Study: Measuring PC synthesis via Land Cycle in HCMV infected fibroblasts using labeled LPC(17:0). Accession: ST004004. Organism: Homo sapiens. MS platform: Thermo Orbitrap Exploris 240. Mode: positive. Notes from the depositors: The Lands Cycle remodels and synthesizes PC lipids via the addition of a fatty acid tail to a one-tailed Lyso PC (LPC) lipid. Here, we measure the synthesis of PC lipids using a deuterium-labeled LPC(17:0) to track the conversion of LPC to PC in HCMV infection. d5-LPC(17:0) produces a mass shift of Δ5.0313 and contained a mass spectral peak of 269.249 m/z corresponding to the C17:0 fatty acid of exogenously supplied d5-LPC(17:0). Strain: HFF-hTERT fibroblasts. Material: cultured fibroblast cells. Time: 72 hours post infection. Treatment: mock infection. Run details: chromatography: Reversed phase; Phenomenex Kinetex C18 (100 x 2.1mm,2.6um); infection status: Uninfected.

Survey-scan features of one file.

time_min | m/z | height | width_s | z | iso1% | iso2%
13.31 | 1054.798 | 6.0e4 | 4 | 2 | 169 | -
13.32 | 946.880 | 1.5e5 | 8 | - | - | -
13.34 | 1375.190 | 1.1e5 | 13 | - | - | -
13.34 | 1004.936 | 7.4e4 | 5 | 1 | 50 | -
13.34 | 1030.973 | 6.7e4 | 7 | - | - | -
13.35 | 1068.990 | 1.0e5 | 8 | - | - | -
13.35 | 947.884 | 7.7e4 | 8 | - | - | -
13.36 | 920.840 | 6.8e4 | 5 | 1 | 77 | -
13.37 | 1459.284 | 6.2e4 | 11 | - | - | -
13.40 | 913.819 | 5.0e5 | 5 | 1 | 71 | 23
13.40 | 978.942 | 3.2e5 | 4 | 1 | 78 | 23
13.40 | 834.805 | 2.8e5 | 6 | 1 | 73 | 22
13.40 | 755.668 | 2.4e5 | 6 | 1 | 56 | 16
13.40 | 950.911 | 1.9e5 | 4 | 1 | 59 | 22
13.40 | 964.926 | 1.1e5 | 5 | 1 | 65 | -
13.40 | 1376.195 | 7.9e4 | 12 | - | - | -
13.41 | 750.713 | 3.3e5 | 6 | 1 | 55 | 17
13.41 | 929.794 | 6.2e4 | 4 | 1 | 77 | -
13.48 | 934.880 | 2.9e5 | 8 | 1 | 73 | 27
13.48 | 1018.974 | 1.9e5 | 6 | 1 | 65 | 24
13.48 | 939.835 | 7.0e4 | 6 | 1 | 88 | -
13.53 | 960.895 | 6.0e5 | 8 | 1 | 69 | 29
13.53 | 776.728 | 5.6e5 | 5 | 1 | 69 | 19
13.53 | 818.775 | 6.3e4 | 5 | 1 | 66 | -
13.54 | 860.822 | 6.1e5 | 4 | 1 | 68 | 21
13.54 | 1044.989 | 4.5e5 | 6 | 1 | 72 | 32
13.54 | 781.683 | 3.3e5 | 5 | 1 | 65 | 22
13.54 | 965.851 | 1.5e5 | 6 | 1 | 68 | 37
13.54 | 846.806 | 1.2e5 | 3 | 1 | 85 | -
13.54 | 1030.974 | 9.8e4 | 6 | 1 | 59 | -
13.54 | 803.740 | 7.5e4 | 4 | - | - | -
13.54 | 822.806 | 6.5e4 | 5 | 1 | 69 | -
13.54 | 1003.946 | 6.0e4 | 4 | - | - | -
13.59 | 986.911 | 4.6e5 | 11 | 1 | 73 | -
13.59 | 991.866 | 1.1e5 | 6 | 1 | 64 | -
13.60 | 1071.005 | 2.5e5 | 6 | 1 | 80 | 32
13.68 | 922.858 | 2.2e5 | 5 | 1 | 51 | 24
13.68 | 1402.212 | 8.2e4 | 18 | - | - | -
13.69 | 1006.952 | 1.5e5 | 4 | 1 | 63 | 24
13.69 | 927.814 | 8.1e4 | 4 | - | - | -
13.70 | 731.668 | 7.2e4 | 4 | 1 | 55 | -
13.72 | 1401.209 | 9.7e4 | 16 | - | - | -
13.72 | 1012.927 | 8.4e4 | 9 | 1 | 88 | 44
13.74 | 369.352 | 7.9e5 | 6 | 1 | 29 | 5
13.74 | 948.872 | 1.9e5 | 6 | 1 | 92 | 27
13.74 | 794.775 | 1.8e5 | 6 | 1 | 50 | 19
13.74 | 862.860 | 1.6e5 | 5 | 1 | 61 | -
13.74 | 773.657 | 1.2e5 | 5 | 1 | 75 | -
13.74 | 1403.222 | 1.0e5 | 15 | 1 | 81 | -
13.75 | 822.806 | 2.8e5 | 4 | 1 | 63 | 18
13.75 | 1032.967 | 1.4e5 | 4 | 1 | 71 | 27
13.75 | 974.911 | 8.4e4 | 7 | - | - | -
13.75 | 808.790 | 6.5e4 | 4 | 1 | 72 | -
13.76 | 760.585 | 1.7e5 | 3 | - | - | -
13.76 | 732.554 | 1.3e5 | 3 | 1 | 28 | -
13.76 | 786.600 | 1.3e5 | 4 | - | - | -
13.78 | 1020.990 | 1.1e5 | 4 | 1 | 55 | -
13.78 | 936.896 | 1.1e5 | 6 | 1 | 73 | -
13.78 | 780.747 | 8.7e4 | 10 | - | - | -
13.81 | 778.744 | 3.5e5 | 6 | 1 | 57 | -
13.82 | 862.836 | 2.9e5 | 6 | 1 | 60 | 20
13.82 | 783.699 | 2.3e5 | 6 | 1 | 59 | 23
13.87 | 962.911 | 2.6e5 | 8 | 1 | 65 | -
13.87 | 1047.005 | 1.5e5 | 6 | 1 | 66 | 30
13.87 | 968.865 | 6.1e4 | 16 | - | - | -
13.88 | 938.868 | 6.4e4 | 4 | 1 | 51 | -
13.91 | 988.926 | 4.7e5 | 6 | 1 | 66 | 27
13.91 | 1073.021 | 4.0e5 | 3 | 1 | 69 | 29
13.91 | 1059.005 | 6.6e4 | 6 | 1 | 99 | -
13.92 | 993.882 | 1.1e5 | 6 | 1 | 72 | -
13.92 | 1429.240 | 7.3e4 | 15 | 1 | 83 | -
13.92 | 1202.835 | 6.7e4 | 4 | 2 | 131 | -
13.95 | 766.744 | 1.2e5 | 5 | 1 | 56 | -
13.95 | 850.838 | 1.1e5 | 6 | 1 | 71 | 23
13.95 | 771.699 | 1.1e5 | 5 | 1 | 50 | -
13.97 | 1014.942 | 1.4e5 | 7 | 1 | 84 | 37
13.98 | 1099.036 | 1.1e5 | 7 | 1 | 78 | 35
14.01 | 980.786 | 5.9e4 | 35 | - | - | -
14.08 | 951.893 | 7.3e4 | 3 | - | - | -
14.08 | 1431.251 | 6.9e4 | 14 | - | - | -
14.09 | 890.891 | 6.4e4 | 4 | 1 | 64 | -
14.13 | 838.838 | 2.8e5 | 4 | 1 | 65 | 19
14.13 | 759.699 | 2.5e5 | 4 | 1 | 49 | 17
14.13 | 754.743 | 1.5e5 | 4 | 1 | 55 | -
14.15 | 801.689 | 7.0e4 | 6 | 1 | 68 | -
14.16 | 785.715 | 8.6e5 | 4 | 1 | 59 | 19
14.16 | 369.352 | 5.9e5 | 5 | 1 | 30 | -
14.16 | 850.838 | 2.1e5 | 5 | 1 | 62 | 25
14.16 | 822.806 | 1.4e5 | 4 | 1 | 54 | -
14.16 | 807.770 | 1.2e5 | 4 | 1 | 46 | -
14.16 | 964.925 | 7.1e4 | 6 | 1 | 83 | -
14.16 | 836.821 | 6.4e4 | 4 | - | - | -
14.19 | 1278.354 | 6.8e4 | 4 | 2 | 120 | -
14.22 | 990.942 | 1.0e5 | 7 | 1 | 71 | 39
14.27 | 1101.052 | 6.2e4 | 5 | 1 | 69 | 37
14.28 | 1016.957 | 8.3e4 | 7 | 1 | 73 | 27
14.34 | 878.868 | 5.9e4 | 7 | 1 | 76 | -
14.51 | 1281.051 | 2.1e5 | 4 | 1 | 89 | 43
14.52 | 1365.146 | 1.2e5 | 4 | 1 | 124 | 46
14.52 | 1286.008 | 7.4e4 | 5 | 1 | 56 | -
14.54 | 866.869 | 2.3e5 | 4 | 1 | 62 | 23
14.54 | 782.775 | 1.3e5 | 5 | 1 | 64 | -
14.55 | 787.730 | 2.0e5 | 4 | 1 | 63 | 18
14.55 | 369.352 | 1.5e5 | 6 | 1 | 29 | -
14.55 | 1388.881 | 6.8e4 | 4 | 2 | 84 | -
14.56 | 892.884 | 1.2e5 | 4 | 1 | 75 | 30
14.57 | 808.791 | 1.2e5 | 4 | 1 | 66 | 20
14.57 | 813.745 | 8.4e4 | 5 | 1 | 55 | -
14.65 | 1426.391 | 8.1e4 | 4 | 2 | 108 | -
14.75 | 1462.901 | 6.0e4 | 5 | 1 | 91 | -
14.77 | 1263.187 | 1.0e5 | 5 | 1 | 106 | 65
14.78 | 1463.400 | 6.3e4 | 4 | 1 | 85 | -
14.96 | 1538.420 | 7.1e4 | 4 | 1 | 56 | -
15.18 | 1336.205 | 6.6e4 | 4 | 1 | 85 | 58
15.20 | 1331.250 | 2.5e5 | 4 | 1 | 100 | 60
15.20 | 1415.343 | 8.3e4 | 4 | 1 | 102 | 63
15.59 | 620.494 | 9.9e4 | 463 | - | - | -
15.59 | 1399.311 | 8.4e4 | 6 | - | - | -
15.62 | 1400.316 | 1.1e5 | 6 | 1 | 50 | -
16.08 | 559.494 | 6.1e4 | 35 | - | - | -
16.12 | 563.428 | 4.0e5 | 575 | - | - | -
16.12 | 619.491 | 2.7e5 | 520 | - | - | -
16.12 | 750.559 | 8.3e4 | 13 | - | - | -
16.17 | 760.585 | 2.8e5 | 3 | - | - | -
16.40 | 423.214 | 4.6e5 | 579 | - | - | -
16.40 | 783.727 | 9.1e4 | 161 | - | - | -
16.40 | 713.648 | 6.0e4 | 13 | - | - | -
16.52 | 760.585 | 7.3e4 | 3 | - | - | -
16.73 | 497.382 | 1.1e5 | 204 | - | - | -
16.74 | 393.291 | 9.7e4 | 364 | - | - | -
16.96 | 424.218 | 1.3e5 | 467 | - | - | -
17.06 | 502.353 | 3.7e5 | 425 | - | - | -
17.06 | 520.436 | 2.2e5 | 340 | - | - | -
17.13 | 471.214 | 1.9e5 | 496 | - | - | -
17.14 | 489.225 | 6.5e5 | 469 | - | - | -
17.24 | 420.345 | 6.5e4 | 78 | - | - | -
17.25 | 521.367 | 1.8e5 | 390 | - | - | -
17.27 | 427.173 | 3.4e5 | 418 | - | - | -
17.28 | 601.523 | 1.2e5 | 337 | - | - | -
17.29 | 392.288 | 6.2e5 | 859 | - | - | -
17.29 | 251.164 | 1.0e5 | 481 | - | - | -
17.29 | 535.152 | 7.0e4 | 60 | - | - | -
17.30 | 381.167 | 6.0e5 | 486 | - | - | -
17.30 | 404.207 | 2.8e5 | 640 | - | - | -
17.30 | 212.201 | 8.0e4 | 356 | - | - | -
17.30 | 397.141 | 5.9e4 | 59 | - | - | -
17.31 | 551.356 | 7.4e4 | 11 | - | - | -
17.31 | 472.217 | 7.3e4 | 393 | - | - | -
17.33 | 377.215 | 2.0e5 | 507 | - | - | -
17.33 | 532.363 | 6.6e4 | 258 | - | - | -
17.41 | 478.316 | 5.6e5 | 527 | - | - | -
17.41 | 382.171 | 1.5e5 | 410 | - | - | -
17.41 | 503.356 | 1.3e5 | 359 | - | - | -
17.41 | 506.311 | 7.8e4 | 213 | - | - | -
17.42 | 521.439 | 9.2e4 | 62 | - | - | -
17.43 | 683.319 | 1.2e5 | 385 | - | - | -
17.47 | 358.201 | 7.6e5 | 817 | - | - | -
17.48 | 428.176 | 9.7e4 | 328 | - | - | -
17.49 | 665.308 | 6.7e4 | 314 | - | - | -
17.51 | 399.366 | 6.8e4 | 222 | - | - | -
17.52 | 442.228 | 3.0e5 | 456 | - | - | -
17.52 | 810.755 | 7.7e4 | 91 | - | - | -
17.52 | 506.420 | 6.9e4 | 47 | - | - | -
17.56 | 490.228 | 2.1e5 | 428 | - | - | -
17.56 | 526.316 | 1.8e5 | 447 | - | - | -
17.56 | 419.243 | 1.3e5 | 512 | - | - | -
17.62 | 395.226 | 2.8e5 | 528 | - | - | -
17.62 | 648.525 | 6.8e4 | 78 | - | - | -
17.69 | 562.410 | 2.3e5 | 384 | - | - | -
17.69 | 443.231 | 6.3e4 | 46 | - | - | -
17.70 | 657.586 | 1.4e5 | 248 | - | - | -
17.70 | 684.322 | 7.4e4 | 58 | - | - | -
17.73 | 457.136 | 9.7e4 | 168 | - | - | -
17.73 | 526.202 | 6.9e4 | 100 | - | - | -
17.75 | 616.542 | 1.3e5 | 418 | - | - | -
17.75 | 448.269 | 1.2e5 | 482 | - | - | -
17.75 | 451.361 | 8.1e4 | 104 | - | - | -
17.78 | 401.184 | 9.6e4 | 333 | - | - | -
17.79 | 453.225 | 1.9e5 | 406 | - | - | -
17.80 | 672.605 | 1.5e5 | 381 | 1 | 24 | -
17.82 | 740.676 | 8.1e4 | 108 | - | - | -
17.83 | 484.155 | 1.4e5 | 158 | 1 | 33 | -
17.84 | 610.410 | 1.2e5 | 364 | - | - | -
17.84 | 516.332 | 8.8e4 | 170 | - | - | -
17.84 | 720.411 | 6.0e4 | 78 | - | - | -
17.85 | 400.181 | 5.2e5 | 431 | - | - | -
17.85 | 946.878 | 6.0e4 | 31 | - | - | -
17.90 | 436.269 | 7.1e5 | 657 | - | - | -
17.90 | 563.413 | 7.6e4 | 195 | - | - | -
17.90 | 335.279 | 6.9e4 | 173 | - | - | -
17.94 | 478.389 | 6.0e5 | 341 | - | - | -
17.94 | 257.267 | 4.9e5 | 833 | - | - | -
17.94 | 542.426 | 1.3e5 | 590 | - | - | -
17.95 | 483.272 | 3.2e5 | 520 | - | - | -
17.97 | 520.363 | 5.1e5 | 419 | - | - | -
17.97 | 568.363 | 4.4e5 | 431 | - | - | -
17.97 | 488.301 | 1.2e5 | 256 | 1 | 28 | -
18.05 | 712.645 | 1.2e5 | 153 | - | - | -
18.05 | 548.358 | 1.0e5 | 224 | 1 | 44 | -
18.06 | 628.551 | 4.0e5 | 339 | 1 | 45 | 11
18.06 | 684.614 | 2.2e5 | 366 | - | - | -
18.06 | 419.262 | 1.4e5 | 463 | - | - | -
18.07 | 728.667 | 7.4e4 | 34 | - | - | -
18.11 | 376.212 | 8.7e5 | 659 | - | - | -
18.16 | 209.117 | 4.5e5 | 677 | - | - | -
18.19 | 527.320 | 7.2e4 | 51 | - | - | -
18.24 | 409.162 | 1.7e5 | 494 | - | - | -
18.27 | 405.210 | 8.6e4 | 165 | - | - | -
18.30 | 485.273 | 1.6e5 | 416 | - | - | -
18.31 | 418.259 | 4.5e5 | 640 | - | - | -
18.31 | 450.358 | 2.6e5 | 444 | - | - | -
18.31 | 464.264 | 1.6e5 | 469 | - | - | -
18.31 | 572.488 | 1.2e5 | 236 | - | - | -
18.32 | 488.337 | 9.4e4 | 173 | - | - | -
18.33 | 514.395 | 7.8e4 | 343 | - | - | -
18.39 | 725.366 | 9.7e4 | 199 | - | - | -
18.51 | 210.121 | 6.8e4 | 181 | - | - | -
18.57 | 600.520 | 2.8e5 | 334 | - | - | -
18.57 | 550.352 | 1.8e5 | 405 | - | - | -
18.57 | 569.367 | 1.7e5 | 404 | - | - | -
18.57 | 363.157 | 1.2e5 | 264 | - | - | -
18.57 | 377.196 | 9.3e4 | 292 | - | - | -
18.58 | 445.270 | 5.9e4 | 3 | - | - | -
18.63 | 490.316 | 6.3e4 | 9 | - | - | -
18.65 | 479.320 | 1.9e5 | 451 | - | - | -
18.68 | 277.180 | 6.6e4 | 33 | - | - | -
18.68 | 431.243 | 6.3e4 | 11 | - | - | -
18.69 | 442.295 | 1.3e5 | 369 | - | - | -
18.70 | 531.272 | 1.3e5 | 409 | - | - | -
18.70 | 700.635 | 1.1e5 | 71 | - | - | -
18.71 | 460.306 | 2.4e5 | 396 | - | - | -
18.71 | 422.217 | 1.9e5 | 480 | - | - | -
18.71 | 987.914 | 9.3e4 | 26 | - | - | -
18.71 | 454.374 | 8.7e4 | 211 | - | - | -
18.71 | 602.447 | 8.4e4 | 25 | - | - | -
19.23 | 493.408 | 8.0e5 | 481 | - | - | -
19.26 | 548.395 | 6.1e4 | 9 | - | - | -
19.28 | 479.393 | 1.9e5 | 164 | 1 | 18 | -
19.28 | 494.411 | 1.4e5 | 282 | 1 | 13 | -
19.28 | 685.616 | 9.6e4 | 89 | - | - | -
19.28 | 209.201 | 7.3e4 | 327 | - | - | -
19.39 | 558.422 | 7.3e4 | 124 | 1 | 38 | -
19.63 | 507.365 | 6.5e4 | 19 | - | - | -
19.64 | 467.165 | 1.1e5 | 355 | - | - | -
19.68 | 274.274 | 1.1e5 | 384 | - | - | -
19.68 | 225.196 | 6.9e4 | 296 | - | - | -
19.72 | 988.923 | 6.4e4 | 9 | - | - | -
19.73 | 474.071 | 1.1e5 | 195 | - | - | -
19.89 | 357.318 | 7.0e4 | 180 | - | - | -
20.04 | 592.463 | 1.5e5 | 542 | - | - | -
20.12 | 498.400 | 1.4e5 | 295 | - | - | -
20.21 | 410.348 | 7.3e4 | 205 | - | - | -
20.24 | 417.144 | 7.5e4 | 117 | - | - | -
20.36 | 564.432 | 1.6e5 | 548 | - | - | -
20.37 | 630.479 | 1.1e5 | 432 | 1 | 36 | -
20.38 | 506.348 | 9.1e4 | 263 | - | - | -
20.47 | 674.505 | 9.0e4 | 175 | - | - | -
20.48 | 535.397 | 2.6e5 | 574 | - | - | -
20.54 | 285.298 | 3.6e5 | 853 | - | - | -
20.56 | 228.232 | 6.1e4 | 11 | - | - | -
20.70 | 554.348 | 8.2e4 | 45 | - | - | -
20.71 | 517.220 | 7.1e4 | 90 | - | - | -
20.83 | 447.347 | 7.4e4 | 6 | - | - | -
20.87 | 441.298 | 9.6e4 | 228 | - | - | -
21.08 | 464.373 | 1.3e5 | 316 | - | - | -
21.20 | 484.384 | 1.4e5 | 348 | - | - | -
21.22 | 358.368 | 9.9e4 | 169 | - | - | -
21.26 | 214.217 | 7.7e4 | 55 | - | - | -
21.27 | 396.332 | 8.8e4 | 93 | - | - | -
21.31 | 536.400 | 1.0e5 | 385 | - | - | -
21.32 | 461.309 | 7.4e4 | 89 | - | - | -
21.40 | 754.692 | 2.9e5 | 457 | - | - | -
21.40 | 414.270 | 1.9e5 | 583 | - | - | -
21.40 | 469.220 | 1.8e5 | 454 | - | - | -
21.41 | 528.411 | 1.6e5 | 457 | - | - | -
21.41 | 380.352 | 6.8e4 | 139 | - | - | -
21.41 | 934.878 | 6.0e4 | 19 | - | - | -
21.46 | 675.554 | 8.0e4 | 47 | - | - | -
21.47 | 413.266 | 7.0e5 | 582 | - | - | -
21.53 | 420.319 | 7.7e4 | 132 | - | - | -
21.58 | 662.608 | 8.1e4 | 459 | - | - | -
21.61 | 306.277 | 8.2e4 | 209 | - | - | -
21.64 | 586.453 | 1.3e5 | 362 | - | - | -
21.65 | 647.522 | 1.3e5 | 210 | - | - | -
21.78 | 513.843 | 8.2e4 | 71 | - | - | -
21.81 | 660.489 | 9.5e4 | 462 | - | - | -
21.81 | 704.516 | 7.4e4 | 14 | - | - | -
21.83 | 435.322 | 8.2e4 | 25 | - | - | -
21.84 | 476.307 | 6.1e4 | 4 | - | - | -
21.86 | 520.333 | 1.1e5 | 4 | 1 | 25 | -
21.86 | 564.359 | 9.0e4 | 5 | 1 | 31 | -
21.87 | 445.233 | 1.8e5 | 8 | 1 | 26 | -
21.87 | 295.957 | 1.1e5 | 112 | - | - | -
21.87 | 446.290 | 7.3e4 | 9 | - | - | -
21.88 | 310.009 | 8.8e4 | 18 | - | - | -
21.89 | 579.402 | 7.4e4 | 15 | - | - | -
21.89 | 608.385 | 7.1e4 | 5 | - | - | -
21.90 | 556.860 | 7.7e4 | 12 | - | - | -
21.90 | 607.434 | 6.9e4 | 26 | - | - | -
21.91 | 488.873 | 7.1e4 | 15 | - | - | -
21.92 | 624.848 | 7.4e4 | 13 | - | - | -
21.92 | 472.902 | 6.7e4 | 15 | - | - | -
21.93 | 760.586 | 1.3e5 | 3 | - | - | -
21.93 | 760.823 | 8.7e4 | 11 | - | - | -
21.93 | 497.382 | 8.3e4 | 13 | - | - | -
21.93 | 744.852 | 6.2e4 | 11 | - | - | -
21.93 | 828.810 | 5.9e4 | 11 | - | - | -
21.94 | 608.877 | 1.1e5 | 13 | - | - | -
21.95 | 838.839 | 1.8e5 | 10 | - | - | -
21.95 | 692.835 | 1.2e5 | 11 | - | - | -
21.95 | 540.890 | 8.0e4 | 14 | - | - | -
21.97 | 430.914 | 4.3e5 | 13 | 1 | 7 | -
21.97 | 566.889 | 2.4e5 | 11 | 1 | 9 | -
21.97 | 634.877 | 2.1e5 | 10 | 1 | 9 | -
21.97 | 770.852 | 1.8e5 | 10 | 1 | 14 | -
21.99 | 226.952 | 3.7e5 | 15 | 1 | 4 | -
21.99 | 702.864 | 2.8e5 | 11 | 1 | 13 | -
21.99 | 498.901 | 2.6e5 | 11 | - | - | -
21.99 | 362.926 | 1.7e5 | 11 | - | - | -
21.99 | 278.245 | 1.3e5 | 553 | - | - | -
21.99 | 420.885 | 8.7e4 | 16 | - | - | -
22.00 | 906.826 | 7.1e4 | 9 | - | - | -
22.04 | 379.131 | 9.1e4 | 17 | - | - | -
22.18 | 790.560 | 1.1e5 | 34 | - | - | -
22.25 | 760.586 | 1.5e5 | 3 | 1 | 37 | -
22.25 | 732.554 | 8.9e4 | 3 | - | - | -
22.25 | 786.602 | 7.1e4 | 3 | - | - | -
22.30 | 760.586 | 5.0e5 | 2 | 1 | 45 | -
22.30 | 732.554 | 2.8e5 | 3 | 1 | 42 | -
22.30 | 786.601 | 2.7e5 | 2 | - | - | -
22.30 | 758.570 | 1.8e5 | 2 | 1 | 51 | -
22.30 | 734.569 | 1.3e5 | 3 | - | - | -
22.30 | 813.685 | 8.8e4 | 4 | - | - | -
22.35 | 760.586 | 4.7e5 | 2 | 1 | 47 | -
22.35 | 732.554 | 3.0e5 | 2 | 1 | 41 | -
22.35 | 786.601 | 2.2e5 | 2 | 1 | 53 | -
22.35 | 758.570 | 1.8e5 | 2 | 1 | 47 | -
22.35 | 734.570 | 1.3e5 | 2 | - | - | -
22.35 | 788.617 | 1.2e5 | 2 | 1 | 61 | -
22.35 | 730.539 | 6.1e4 | 2 | - | - | -
22.36 | 706.539 | 6.9e4 | 2 | - | - | -
22.46 | 758.570 | 7.9e5 | 4 | 1 | 45 | -
22.46 | 786.601 | 7.5e5 | 9 | 1 | 51 | -
22.46 | 703.575 | 4.3e5 | 3 | 1 | 42 | 16
22.46 | 730.539 | 3.7e5 | 5 | 1 | 47 | -
22.46 | 788.616 | 3.6e5 | 8 | 1 | 50 | 11
22.46 | 706.539 | 3.6e5 | 3 | 1 | 38 | 11
22.46 | 704.523 | 2.3e5 | 4 | 1 | 43 | -
22.46 | 746.570 | 1.8e5 | 5 | 1 | 45 | 19
22.46 | 718.539 | 1.5e5 | 3 | 1 | 50 | -
22.46 | 744.555 | 1.5e5 | 3 | 1 | 35 | -
22.46 | 784.586 | 1.5e5 | 4 | 1 | 49 | -
22.46 | 782.569 | 1.4e5 | 3 | 1 | 43 | -
22.46 | 813.685 | 1.4e5 | 7 | 1 | 60 | -
22.46 | 756.554 | 1.1e5 | 4 | 1 | 38 | -
22.46 | 810.601 | 1.0e5 | 4 | 1 | 53 | -
22.46 | 812.616 | 7.1e4 | 6 | 1 | 45 | -
22.46 | 772.586 | 7.1e4 | 4 | 1 | 53 | -
22.46 | 720.554 | 7.0e4 | 4 | 1 | 44 | -
22.46 | 808.585 | 7.0e4 | 5 | 1 | 50 | -
22.46 | 774.601 | 6.5e4 | 7 | 1 | 41 | -
22.85 | 918.330 | 6.2e4 | 15 | 1 | 43 | -
22.92 | 760.586 | 1.4e5 | 3 | 1 | 40 | 12
22.92 | 732.554 | 1.2e5 | 3 | 1 | 36 | -
22.92 | 758.570 | 8.1e4 | 5 | 1 | 41 | -
22.92 | 786.601 | 6.7e4 | 3 | 1 | 53 | -
23.36 | 282.905 | 8.9e4 | 108 | - | - | -
23.37 | 513.843 | 6.1e4 | 4 | - | - | -
23.57 | 214.918 | 7.6e4 | 98 | - | - | -
23.75 | 350.893 | 9.3e4 | 120 | - | - | -
24.53 | 513.843 | 7.0e4 | 6 | - | - | -
26.46 | 760.585 | 1.2e5 | 4 | 1 | 23 | -
26.46 | 732.553 | 9.7e4 | 3 | 1 | 36 | -
26.47 | 274.274 | 1.0e5 | 13 | 1 | 19 | -
26.51 | 464.264 | 6.4e4 | 38 | - | - | -
26.52 | 489.225 | 1.8e5 | 86 | - | - | -
26.53 | 484.269 | 2.1e5 | 82 | 1 | 43 | -
26.53 | 404.207 | 1.3e5 | 90 | - | - | -
26.56 | 221.117 | 8.8e4 | 26 | 1 | 27 | -
26.59 | 453.225 | 6.5e4 | 68 | - | - | -
26.60 | 565.353 | 6.3e4 | 6 | - | - | -
26.61 | 209.117 | 1.8e5 | 89 | - | - | -
26.61 | 448.269 | 7.3e4 | 15 | - | - | -
26.61 | 704.516 | 6.7e4 | 11 | - | - | -
26.61 | 277.180 | 6.7e4 | 28 | - | - | -
26.61 | 309.206 | 6.1e4 | 16 | - | - | -
26.62 | 358.201 | 4.2e5 | 86 | 1 | 26 | -
26.62 | 418.259 | 2.7e5 | 39 | 1 | 29 | -
26.62 | 478.316 | 2.6e5 | 26 | - | - | -
26.62 | 660.489 | 1.1e5 | 12 | - | - | -
26.62 | 371.163 | 7.1e4 | 13 | 1 | 32 | -
26.63 | 423.214 | 1.9e5 | 82 | 1 | 31 | -
26.63 | 483.272 | 1.5e5 | 21 | - | - | -
26.63 | 848.516 | 6.2e4 | 11 | - | - | -
26.64 | 616.463 | 1.0e5 | 15 | - | - | -
26.66 | 466.259 | 1.5e5 | 20 | - | - | -
26.66 | 572.437 | 1.3e5 | 13 | 1 | 34 | -
26.66 | 479.320 | 8.2e4 | 21 | - | - | -
26.66 | 550.353 | 6.9e4 | 18 | - | - | -
26.67 | 526.316 | 1.8e5 | 15 | 1 | 32 | -
